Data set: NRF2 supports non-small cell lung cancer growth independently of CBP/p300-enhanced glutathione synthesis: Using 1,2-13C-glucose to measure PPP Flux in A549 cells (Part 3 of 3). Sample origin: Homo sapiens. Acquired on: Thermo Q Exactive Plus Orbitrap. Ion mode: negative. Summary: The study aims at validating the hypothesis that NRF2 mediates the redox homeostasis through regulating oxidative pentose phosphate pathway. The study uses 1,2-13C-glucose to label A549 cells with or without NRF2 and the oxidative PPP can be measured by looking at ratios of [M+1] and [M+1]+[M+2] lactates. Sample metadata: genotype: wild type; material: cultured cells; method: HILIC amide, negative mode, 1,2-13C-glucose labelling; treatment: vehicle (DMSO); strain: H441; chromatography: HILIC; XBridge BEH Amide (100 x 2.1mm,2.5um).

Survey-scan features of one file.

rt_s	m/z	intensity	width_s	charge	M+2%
583	91.030	1.0e6	18	-	-
583	61.987	3.6e6	2	-	-
584	82.953	4.4e6	2	-	-
584	88.039	1.2e6	41	-	-
584	114.055	1.0e6	14	-	-
585	119.016	8.3e5	8	-	-
585	119.034	4.9e5	2	-	-
586	82.953	4.2e6	2	-	-
586	61.987	3.8e6	7	-	-
586	84.950	1.6e6	45	-	-
586	112.984	4.1e5	50	-	-
588	82.953	4.2e6	4	-	-
589	134.046	1.5e6	30	-	-
589	179.037	3.9e5	16	-	-
590	191.019	7.3e5	264	-	-
593	61.987	3.6e6	3	-	-
595	82.953	4.4e6	6	-	-
596	82.953	4.3e6	2	-	-
596	114.055	9.5e5	18	-	-
596	119.016	8.7e5	13	-	-
597	61.987	3.6e6	4	-	-
597	168.989	2.7e6	82	-	-
597	89.023	2.3e6	34	-	-
597	119.034	5.3e5	12	-	-
597	129.055	4.8e5	44	-	-
598	82.953	4.2e6	1	-	-
598	142.019	6.7e5	42	-	-
598	61.017	5.1e6	1	-	-
598	147.029	3.4e5	250	-	-
598	121.028	5.6e5	170	-	-
599	82.953	4.2e6	2	-	-
599	119.034	4.6e5	1	-	-
601	133.013	5.0e6	13	-	-
601	61.987	3.6e6	3	-	-
601	82.953	4.4e6	3	-	-
602	119.034	5.3e5	7	-	-
604	82.953	4.2e6	3	-	-
604	142.019	7.2e5	6	-	-
604	61.987	3.5e6	2	-	-
608	61.017	4.8e6	2	-	-
609	119.016	7.9e5	5	-	-
610	82.953	4.1e6	5	-	-
610	84.950	1.5e6	21	-	-
610	116.971	3.1e5	10	-	-
611	142.019	6.5e5	6	-	-
611	179.037	4.1e5	91	-	-
611	119.016	8.0e5	2	-	-
612	82.953	4.3e6	1	-	-
613	119.034	5.5e5	9	-	-
614	119.016	7.6e5	3	-	-
616	82.953	4.2e6	5	-	-
616	61.987	3.3e6	2	-	-
616	114.055	8.0e5	3	-	-
618	61.017	5.0e6	2	-	-
618	61.987	3.5e6	4	-	-
618	96.968	1.4e6	36	-	-
618	119.016	7.9e5	3	-	-
618	91.030	1.1e6	29	-	-
618	142.019	6.7e5	12	-	-
618	119.034	5.9e5	9	-	-
619	119.016	7.8e5	4	-	-
619	193.026	3.3e5	253	1	-
621	61.017	5.1e6	2	-	-
621	84.950	1.6e6	25	-	-
621	88.039	1.1e6	9	-	-
621	114.055	8.6e5	19	-	-
621	129.055	4.6e5	8	-	-
621	82.953	4.1e6	2	-	-
621	89.023	2.1e6	14	-	-
621	133.013	4.3e6	13	-	-
623	61.987	3.3e6	4	-	-
623	61.017	5.0e6	3	-	-
623	82.953	4.2e6	2	-	-
623	119.016	7.6e5	7	-	-
624	134.046	1.4e6	20	-	-
624	89.023	2.0e6	3	-	-
625	61.017	4.8e6	1	-	-
627	82.953	4.4e6	1	-	-
627	61.987	3.3e6	4	-	-
627	89.023	2.1e6	6	-	-
627	88.039	9.8e5	2	-	-
627	119.034	5.4e5	6	-	-
627	129.055	4.6e5	2	-	-
627	82.953	4.3e6	1	-	-
629	82.953	4.2e6	2	-	-
630	61.017	5.0e6	1	-	-
630	61.017	5.1e6	2	-	-
630	82.953	4.3e6	6	-	-
631	119.016	7.7e5	6	-	-
631	129.055	4.2e5	3	-	-
633	91.030	1.0e6	14	-	-
633	88.039	1.0e6	35	-	-
633	135.020	5.0e5	16	-	-
634	61.017	5.1e6	1	-	-
637	61.017	4.8e6	1	-	-
638	61.987	3.4e6	5	-	-
638	119.016	7.9e5	5	-	-
639	119.034	5.8e5	22	-	-
639	61.017	4.9e6	2	-	-
639	82.953	4.3e6	6	-	-
639	133.013	4.0e6	9	-	-
639	61.987	3.2e6	2	-	-
639	111.019	8.9e5	8	-	-
641	61.987	3.1e6	2	-	-
641	116.927	2.1e6	15	-	-
642	119.016	7.6e5	3	-	-
642	129.055	4.6e5	13	-	-
643	61.017	4.9e6	1	-	-
643	61.987	3.2e6	2	-	-
643	162.838	5.1e5	5	-	-
643	160.841	4.5e5	4	-	-
644	82.953	4.2e6	3	-	-
644	133.013	3.9e6	4	-	-
645	115.039	6.0e5	240	-	-
645	119.016	7.9e5	2	-	-
645	114.055	7.7e5	12	-	-
646	82.953	4.4e6	2	-	-
646	61.987	3.3e6	2	-	-
646	91.030	9.2e5	2	-	-
647	61.987	3.2e6	1	-	-
647	119.016	7.9e5	4	-	-
648	116.927	2.0e6	3	-	-
648	135.020	4.4e5	5	-	-
648	82.953	4.2e6	3	-	-
649	91.030	9.8e5	16	-	-
650	61.987	3.2e6	4	-	-
651	143.070	4.0e5	143	-	-
651	82.953	4.2e6	3	-	-
651	142.019	6.7e5	25	-	-
654	114.055	7.8e5	62	-	-
654	61.017	5.1e6	1	-	-
654	84.950	1.5e6	12	-	-
656	61.987	3.2e6	4	-	-
656	89.023	2.2e6	29	-	-
656	111.019	8.7e5	42	-	-
657	82.953	4.2e6	2	-	-
657	119.034	5.4e5	9	-	-
657	135.020	4.6e5	13	-	-
657	61.987	3.2e6	5	-	-
658	133.013	3.6e6	2	-	-
658	119.016	7.8e5	11	-	-
660	82.953	4.3e6	3	-	-
661	82.953	4.2e6	1	-	-
661	61.017	5.1e6	2	-	-
661	84.950	1.6e6	3	-	-
661	119.034	5.1e5	2	-	-
662	82.953	4.3e6	1	-	-
663	61.017	5.1e6	7	-	-
663	82.953	4.3e6	2	-	-
663	133.013	3.6e6	4	-	-
663	84.950	1.6e6	7	-	-
663	119.016	7.4e5	5	-	-
665	119.034	5.3e5	4	-	-
667	88.039	8.9e5	20	-	-
669	61.987	3.1e6	2	-	-
670	133.013	3.6e6	16	-	-
670	135.020	4.0e5	2	-	-
670	119.016	7.1e5	5	-	-
671	82.953	3.9e6	2	-	-
671	61.017	5.1e6	3	-	-
671	135.020	3.8e5	2	-	-
672	61.017	5.0e6	2	-	-
676	61.987	3.1e6	2	-	-
676	135.020	3.7e5	11	-	-
676	115.039	5.6e5	22	1	-
676	82.953	4.2e6	5	-	-
677	119.016	7.7e5	10	-	-
681	89.023	2.1e6	20	-	-
682	133.013	3.3e6	3	-	-
682	142.019	6.4e5	7	-	-
683	91.030	1.0e6	65	-	-
683	119.016	7.3e5	1	-	-
683	82.953	4.4e6	4	-	-
684	88.039	8.9e5	4	-	-
684	61.017	5.0e6	3	-	-
684	119.016	6.9e5	1	-	-
685	133.013	3.2e6	3	-	-
685	61.987	3.0e6	3	-	-
685	135.020	3.7e5	10	-	-
687	142.019	6.7e5	9	-	-
688	61.987	3.1e6	3	-	-
688	88.039	8.4e5	9	-	-
688	119.016	7.5e5	7	-	-
689	61.017	5.1e6	5	-	-
689	82.953	4.3e6	1	-	-
689	133.013	3.0e6	4	-	-
689	84.950	1.5e6	8	-	-
690	61.987	3.0e6	2	-	-
690	82.953	4.1e6	1	-	-
691	61.987	2.8e6	2	-	-
692	133.013	3.0e6	12	-	-
693	82.953	4.3e6	3	-	-
693	142.019	6.1e5	11	-	-
694	84.950	1.5e6	5	-	-
694	135.020	3.3e5	3	-	-
695	61.017	5.1e6	3	-	-
695	119.016	7.3e5	2	-	-
695	82.953	4.3e6	2	-	-
696	61.987	3.0e6	5	-	-
698	88.039	8.2e5	58	-	-
